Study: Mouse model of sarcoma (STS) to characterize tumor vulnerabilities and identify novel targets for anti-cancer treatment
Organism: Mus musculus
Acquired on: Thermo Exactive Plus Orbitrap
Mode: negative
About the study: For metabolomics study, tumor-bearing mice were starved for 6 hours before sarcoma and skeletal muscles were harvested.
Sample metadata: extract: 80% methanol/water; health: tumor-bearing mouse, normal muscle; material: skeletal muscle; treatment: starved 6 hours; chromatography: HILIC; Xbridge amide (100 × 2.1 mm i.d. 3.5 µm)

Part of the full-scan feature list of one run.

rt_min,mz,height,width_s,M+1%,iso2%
8.38,383.089,1.5e5,6,-,-
8.38,164.083,1.1e5,6,-,-
8.38,367.111,8.8e4,6,-,-
8.38,573.147,8.2e4,6,-,-
8.38,266.088,7.6e4,9,-,-
8.38,161.083,7.3e4,5,-,-
8.38,185.112,6.4e4,56,-,-
8.38,155.059,5.2e4,16,-,-
8.38,284.081,5.2e4,5,-,-
8.38,103.040,5.2e4,9,-,-
8.38,376.529,5.1e4,5,-,-
8.38,215.010,3.9e4,61,-,-
8.38,136.052,1.9e4,20,-,-
8.40,503.177,2.4e5,5,12,-
8.40,499.144,1.8e5,8,-,-
8.40,334.126,1.7e5,8,-,-
8.40,207.089,1.3e5,6,-,-
8.42,224.987,1.1e5,7,-,-
8.42,587.163,8.6e4,7,-,-
8.42,253.130,6.9e4,9,-,-
8.42,225.208,6.5e4,7,-,-
8.42,119.811,5.9e4,5,-,-
8.42,577.205,5.9e4,3,-,-
8.42,411.129,5.8e4,3,-,-
8.43,517.194,2.8e5,6,25,-
8.43,381.127,2.4e5,8,-,-
8.43,397.104,2.3e5,8,-,-
8.43,380.135,1.7e5,8,-,-
8.43,151.051,1.5e5,6,-,-
8.43,422.181,1.2e5,8,-,-
8.43,729.271,1.1e5,6,-,-
8.43,178.099,1.0e5,6,-,-
8.43,219.175,9.3e4,169,-,-
8.43,561.229,7.8e4,6,-,-
8.43,514.299,7.7e4,6,-,-
8.43,375.049,7.5e4,9,-,-
8.43,169.075,5.9e4,6,-,-
8.43,599.197,5.8e4,3,-,-
8.45,341.109,2.5e5,6,13,-
8.45,161.046,1.9e5,6,-,-
8.45,601.139,1.2e5,7,-,-
8.45,126.031,1.1e5,73,-,-
8.45,277.070,1.0e5,8,-,-
8.45,339.072,8.0e4,9,-,-
8.45,197.097,5.7e4,7,-,-
8.45,256.105,5.2e4,8,-,-
8.45,239.017,5.0e4,13,-,-
8.45,383.537,3.2e4,7,-,-
8.47,323.097,2.3e5,11,11,-
8.47,383.120,1.2e5,6,-,-
8.47,295.073,9.4e4,6,-,-
8.47,425.130,8.8e4,6,-,-
8.47,217.119,7.4e4,6,-,-
8.47,294.193,5.1e4,6,-,-
8.47,250.080,4.0e4,6,-,-
8.47,256.237,3.8e4,29,-,-
8.47,443.141,3.4e4,5,-,-
8.47,364.130,3.2e4,11,-,-
8.47,521.126,2.4e4,5,-,-
8.47,457.051,2.2e4,6,-,-
8.49,480.184,1.0e5,7,18,-
8.49,394.185,4.4e4,13,-,-
8.49,227.202,4.1e4,27,-,-
8.49,263.976,3.4e4,22,-,-
8.49,126.056,2.2e4,25,-,-
8.49,234.158,1.6e4,25,-,-
8.49,423.031,1.5e4,24,-,-
8.49,131.046,1.4e4,21,-,-
8.49,135.030,1.4e4,6,-,-
8.49,158.082,1.4e4,26,-,-
8.49,200.174,1.3e4,21,-,-
8.49,241.012,1.3e4,15,-,-
8.49,176.988,8.3e3,22,-,-
8.51,195.051,5.6e4,8,-,-
8.51,587.980,4.1e4,22,-,-
8.51,301.090,3.5e4,6,-,-
8.51,236.948,2.6e4,22,-,-
8.51,148.063,2.6e4,6,-,-
8.51,302.111,2.3e4,6,-,-
8.51,196.075,2.3e4,21,-,-
8.51,182.059,2.0e4,10,-,-
8.51,445.018,2.0e4,16,-,-
8.51,101.061,1.7e4,25,-,-
8.51,143.071,1.7e4,27,-,-
8.51,185.155,1.7e4,27,-,-
8.51,101.025,1.7e4,26,-,-
8.51,118.051,1.6e4,25,-,-
8.51,527.956,1.4e4,11,-,-
8.51,431.142,1.4e4,5,-,-
8.51,174.088,1.4e4,9,-,-
8.51,165.019,1.4e4,24,-,-
8.51,321.130,1.4e4,12,-,-
8.51,153.067,1.3e4,12,-,-
8.51,402.012,1.2e4,22,-,-
8.51,307.081,1.1e4,18,-,-
8.51,270.003,1.1e4,23,-,-
8.51,662.104,1.0e4,22,-,-
8.51,172.010,9.1e3,18,-,-
8.51,169.046,9.1e3,8,-,-
8.51,122.985,8.8e3,11,-,-
